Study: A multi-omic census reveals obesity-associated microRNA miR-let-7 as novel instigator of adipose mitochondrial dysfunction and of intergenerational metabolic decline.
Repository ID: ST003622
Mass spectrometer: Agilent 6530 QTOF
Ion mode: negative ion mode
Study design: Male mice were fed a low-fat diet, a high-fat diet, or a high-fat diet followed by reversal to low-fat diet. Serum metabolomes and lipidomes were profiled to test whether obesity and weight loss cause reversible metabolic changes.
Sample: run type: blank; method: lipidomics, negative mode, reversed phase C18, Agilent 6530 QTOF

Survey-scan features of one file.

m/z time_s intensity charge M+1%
777.017 843 1.6e3 - -
676.993 843 1.2e3 - -
1085.031 843 1.1e3 - -
422.993 843 1.1e3 - -
627.217 843 1.0e3 - -
334.013 843 1.0e3 - -
480.980 843 9.8e2 - -
375.002 843 9.1e2 - -
531.015 844 1.4e3 - -
170.009 844 1.3e3 - -
478.994 844 1.2e3 - -
239.003 844 1.2e3 - -
498.020 844 1.2e3 - -
353.212 844 1.0e3 - -
726.983 844 9.1e2 - -
286.189 844 1.2e3 - -
896.993 844 1.2e3 - -
102.938 844 1.0e3 - -
1141.011 844 9.7e2 - -
483.133 844 9.5e2 - -
449.019 845 1.4e3 - -
212.103 845 1.3e3 - -
538.026 845 1.3e3 - -
146.973 845 1.1e3 - -
374.030 845 1.0e3 - -
200.976 845 9.6e2 - -
808.981 845 9.4e2 - -
464.142 845 1.5e3 - -
181.069 845 1.0e3 - -
537.210 845 9.7e2 - -
938.002 845 9.3e2 - -
241.096 846 1.5e3 - -
221.003 846 1.4e3 - -
800.016 846 1.1e3 - -
1021.005 846 1.1e3 - -
367.028 846 1.1e3 - -
841.001 846 9.8e2 - -
384.177 846 1.3e3 - -
337.234 846 1.3e3 - -
270.096 846 1.1e3 - -
400.146 846 1.1e3 - -
1340.992 846 1.1e3 - -
758.030 846 1.0e3 - -
353.208 846 1.0e3 - -
361.126 846 9.1e2 - -
449.025 847 1.4e3 - -
423.123 847 1.2e3 - -
800.024 847 1.1e3 - -
840.032 847 1.0e3 - -
376.101 847 9.2e2 - -
928.838 847 9.2e2 - -
827.024 848 1.1e3 - -
498.027 848 1.1e3 - -
161.048 848 9.9e2 - -
1185.002 848 9.3e2 - -
139.012 848 1.5e3 - -
468.306 848 9.5e2 - -
538.029 849 1.4e3 - -
299.149 849 1.2e3 - -
650.019 849 1.0e3 - -
297.248 849 9.8e2 - -
941.015 849 9.5e2 - -
382.132 849 1.4e3 - -
309.182 849 1.2e3 - -
435.168 849 1.1e3 - -
261.137 849 9.8e2 - -
416.020 849 9.5e2 - -
1012.989 850 1.3e3 - -
896.999 850 1.2e3 - -
483.137 850 9.6e2 - -
423.117 850 1.3e3 - -
1176.977 850 1.1e3 - -
198.049 850 1.1e3 - -
627.216 850 1.0e3 - -
1193.012 850 9.5e2 - -
1195.006 850 9.5e2 - -
624.974 851 1.2e3 - -
594.982 851 1.2e3 - -
157.086 851 1.1e3 - -
322.992 851 9.8e2 - -
219.006 851 1.1e3 - -
889.002 851 1.1e3 - -
732.019 851 1.1e3 - -
174.004 851 1.1e3 - -
933.006 851 1.0e3 - -
666.960 851 9.4e2 - -
269.231 851 9.0e2 - -
270.092 852 1.3e3 - -
401.131 852 1.2e3 - -
971.007 852 9.2e2 - -
363.250 852 1.1e3 - -
415.308 852 1.1e3 - -
200.975 852 1.0e3 - -
169.023 852 9.8e2 - -
1031.021 852 9.4e2 - -
565.322 852 9.3e2 - -
1113.011 853 9.7e2 - -
545.206 853 9.1e2 - -
422.134 853 1.7e3 - -
629.021 853 1.3e3 - -
486.985 853 1.2e3 - -
523.333 853 1.2e3 - -
1265.007 853 1.1e3 - -
375.000 853 9.6e2 - -
482.152 853 9.5e2 - -
117.058 853 9.4e2 - -
745.034 854 1.7e3 - -
179.064 854 1.1e3 - -
457.178 854 1.0e3 - -
965.998 854 1.0e3 - -
656.887 854 1.7e3 - -
255.013 854 1.5e3 - -
102.937 854 1.3e3 - -
1059.017 854 1.1e3 - -
170.009 854 1.0e3 - -
96.972 854 9.4e2 - -
301.007 855 1.7e3 - -
150.999 855 1.5e3 - -
359.184 855 1.1e3 - -
1031.008 855 1.1e3 - -
171.138 855 1.1e3 - -
404.997 855 1.1e3 - -
743.017 855 1.1e3 - -
657.019 855 9.6e2 - -
294.181 855 9.5e2 - -
400.150 855 1.1e3 - -
383.014 855 1.1e3 - -
704.009 855 9.4e2 - -
729.022 855 9.3e2 - -
155.030 856 1.7e3 - -
875.018 856 1.0e3 - -
938.005 856 9.7e2 - -
1073.009 856 9.3e2 - -
692.000 856 1.5e3 - -
882.023 856 1.1e3 - -
374.996 856 1.1e3 - -
991.016 856 1.1e3 - -
353.210 856 1.1e3 - -
909.025 856 1.1e3 - -
676.993 856 1.1e3 - -
856.002 856 1.0e3 - -
142.119 857 1.6e3 - -
486.995 857 1.4e3 - -
309.175 857 1.2e3 - -
644.981 857 1.2e3 - -
373.202 857 1.1e3 - -
212.102 857 1.2e3 - -
367.028 857 9.4e2 - -
340.994 857 9.2e2 - -
1120.021 857 9.1e2 - -
359.187 858 1.2e3 - -
560.994 858 1.1e3 - -
732.012 858 9.7e2 - -
385.005 858 9.5e2 - -
1167.027 858 9.2e2 - -
171.099 858 1.2e3 - -
1085.027 858 1.0e3 - -
1046.025 858 9.4e2 - -
808.978 858 9.4e2 - -
289.016 859 1.5e3 - -
239.004 859 1.5e3 - -
1059.009 859 1.0e3 - -
189.089 859 9.8e2 - -
404.991 859 9.8e2 - -
1096.999 859 9.3e2 - -
538.023 859 1.5e3 - -
382.133 859 1.0e3 - -
1116.989 859 9.5e2 - -
841.006 859 9.2e2 - -
788.980 860 9.8e2 - -
970.999 860 9.4e2 - -
456.032 860 1.2e3 - -
1103.002 860 1.1e3 - -
99.009 860 1.1e3 - -
261.136 860 1.1e3 - -
327.117 860 1.0e3 - -
297.246 860 9.6e2 - -
401.132 860 9.5e2 - -
423.123 861 1.3e3 - -
363.251 861 1.1e3 - -
269.246 861 1.1e3 - -
1015.006 861 1.0e3 - -
128.036 861 9.7e2 - -
745.043 861 1.7e3 - -
363.138 861 1.2e3 - -
367.035 861 1.1e3 - -
116.932 861 9.9e2 - -
96.972 861 9.8e2 - -
467.006 861 9.6e2 - -
594.983 861 9.4e2 - -
370.010 862 1.6e3 - -
486.989 862 1.4e3 - -
1038.027 862 9.9e2 - -
198.045 862 1.3e3 - -
1176.978 863 1.1e3 - -
403.124 863 1.0e3 - -
868.014 863 9.9e2 - -
239.225 863 9.8e2 - -
176.056 863 9.2e2 - -
565.316 864 9.5e2 - -
676.033 864 9.3e2 - -
1207.048 864 1.5e3 - -
881.034 864 1.3e3 - -
1080.981 865 1.1e3 - -
327.114 865 1.3e3 - -
161.046 865 9.3e2 - -
297.249 866 1.0e3 - -
1265.003 866 9.8e2 - -
195.993 866 9.2e2 - -
890.987 866 9.9e2 - -
647.016 866 9.4e2 - -
363.136 867 1.2e3 - -
294.182 867 9.6e2 - -
594.986 867 9.3e2 - -
666.957 868 9.6e2 - -
